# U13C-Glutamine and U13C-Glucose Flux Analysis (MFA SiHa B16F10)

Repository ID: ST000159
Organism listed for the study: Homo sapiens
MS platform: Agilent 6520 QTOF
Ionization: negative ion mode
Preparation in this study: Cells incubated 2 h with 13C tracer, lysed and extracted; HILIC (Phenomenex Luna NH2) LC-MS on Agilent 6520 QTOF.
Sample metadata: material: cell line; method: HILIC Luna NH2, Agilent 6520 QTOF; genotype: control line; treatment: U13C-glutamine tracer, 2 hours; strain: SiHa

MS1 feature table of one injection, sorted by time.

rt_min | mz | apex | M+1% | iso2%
13.02 | 257.047 | 1.8e3 | - | -
13.02 | 350.869 | 1.5e3 | - | -
13.02 | 193.054 | 1.4e3 | - | -
13.02 | 258.925 | 1.1e3 | - | -
13.03 | 434.855 | 1.9e3 | - | -
13.03 | 174.059 | 1.8e3 | - | -
13.03 | 244.907 | 1.1e3 | - | -
13.07 | 138.944 | 2.7e3 | - | -
13.07 | 410.985 | 1.4e3 | - | -
13.07 | 233.047 | 1.3e3 | - | -
13.07 | 301.051 | 1.0e3 | - | -
13.08 | 162.959 | 1.3e3 | - | -
13.08 | 254.908 | 1.3e3 | - | -
13.10 | 310.926 | 2.2e3 | - | -
13.10 | 440.866 | 1.7e3 | - | -
13.10 | 456.836 | 1.4e3 | - | -
13.10 | 253.022 | 1.4e3 | - | -
13.10 | 376.902 | 1.2e3 | - | -
13.10 | 208.072 | 1.2e3 | - | -
13.12 | 289.068 | 1.1e3 | - | -
13.12 | 331.264 | 1.1e3 | - | -
13.13 | 98.952 | 2.6e3 | - | -
13.13 | 230.928 | 2.1e3 | - | -
13.13 | 195.082 | 1.7e3 | - | -
13.13 | 180.950 | 1.6e3 | - | -
13.13 | 162.962 | 1.4e3 | - | -
13.15 | 248.974 | 3.2e3 | - | -
13.15 | 164.970 | 2.3e3 | - | -
13.15 | 280.974 | 1.2e3 | - | -
13.15 | 192.068 | 1.1e3 | - | -
13.15 | 227.203 | 1.1e3 | - | -
13.17 | 150.078 | 1.0e3 | - | -
13.20 | 471.905 | 2.2e3 | - | -
13.20 | 475.919 | 1.1e3 | - | -
13.22 | 405.934 | 2.1e3 | - | -
13.23 | 299.970 | 3.1e3 | - | -
13.23 | 303.982 | 1.6e3 | - | -
13.23 | 263.002 | 1.4e3 | - | -
13.23 | 409.947 | 1.2e3 | - | -
13.25 | 365.941 | 3.0e3 | - | -
13.25 | 198.020 | 2.8e3 | - | -
13.25 | 276.001 | 2.1e3 | - | -
13.25 | 369.954 | 1.7e3 | - | -
13.25 | 208.069 | 1.2e3 | - | -
13.25 | 349.958 | 1.0e3 | - | -
13.27 | 263.993 | 2.8e3 | - | -
13.27 | 440.989 | 1.5e3 | - | -
13.27 | 319.005 | 1.3e3 | - | -
13.27 | 164.976 | 1.3e3 | - | -
13.27 | 436.978 | 1.3e3 | - | -
13.28 | 214.034 | 2.6e3 | - | -
13.28 | 279.012 | 2.2e3 | - | -
13.28 | 196.010 | 1.1e3 | - | -
13.30 | 263.990 | 3.0e3 | - | -
13.30 | 293.966 | 1.4e3 | - | -
13.30 | 371.005 | 1.4e3 | - | -
13.30 | 450.994 | 1.1e3 | - | -
13.32 | 271.983 | 2.5e3 | - | -
13.32 | 375.020 | 1.8e3 | - | -
13.32 | 327.979 | 1.2e3 | - | -
13.33 | 240.031 | 3.4e3 | - | -
13.35 | 157.024 | 3.3e3 | - | -
13.35 | 214.036 | 2.9e3 | - | -
13.35 | 334.031 | 1.7e3 | - | -
13.35 | 485.090 | 1.1e3 | - | -
13.37 | 339.042 | 2.8e3 | - | -
13.37 | 390.040 | 1.6e3 | - | -
13.37 | 512.034 | 1.5e3 | - | -
13.37 | 667.059 | 1.1e3 | - | -
13.38 | 317.062 | 2.4e3 | - | -
13.38 | 468.065 | 1.5e3 | - | -
13.38 | 664.098 | 1.4e3 | - | -
13.38 | 385.025 | 1.3e3 | - | -
13.38 | 444.080 | 1.3e3 | - | -
13.38 | 340.073 | 1.2e3 | - | -
13.38 | 117.016 | 1.1e3 | - | -
13.40 | 155.015 | 3.2e3 | - | -
13.40 | 490.049 | 2.9e3 | 29 | -
13.40 | 333.044 | 2.7e3 | - | -
13.40 | 91.053 | 2.5e3 | - | -
13.40 | 527.055 | 1.6e3 | - | -
13.40 | 74.026 | 1.5e3 | - | -
13.40 | 531.066 | 1.5e3 | - | -
13.40 | 681.068 | 1.3e3 | - | -
13.40 | 463.109 | 1.0e3 | - | -
13.40 | 449.094 | 9.9e2 | - | -
13.42 | 114.022 | 3.6e3 | - | -
13.42 | 442.072 | 2.7e3 | 24 | -
13.42 | 483.086 | 2.4e3 | - | -
13.42 | 352.054 | 2.3e3 | - | -
13.42 | 450.098 | 2.3e3 | - | -
13.42 | 312.045 | 2.2e3 | - | -
13.42 | 347.031 | 2.0e3 | - | -
13.42 | 507.073 | 1.8e3 | - | -
13.42 | 351.044 | 1.4e3 | - | -
13.42 | 472.077 | 1.3e3 | - | -
13.42 | 138.049 | 1.2e3 | - | -
13.42 | 659.081 | 1.2e3 | - | -
13.42 | 684.079 | 1.0e3 | - | -
13.43 | 509.081 | 3.5e3 | - | -
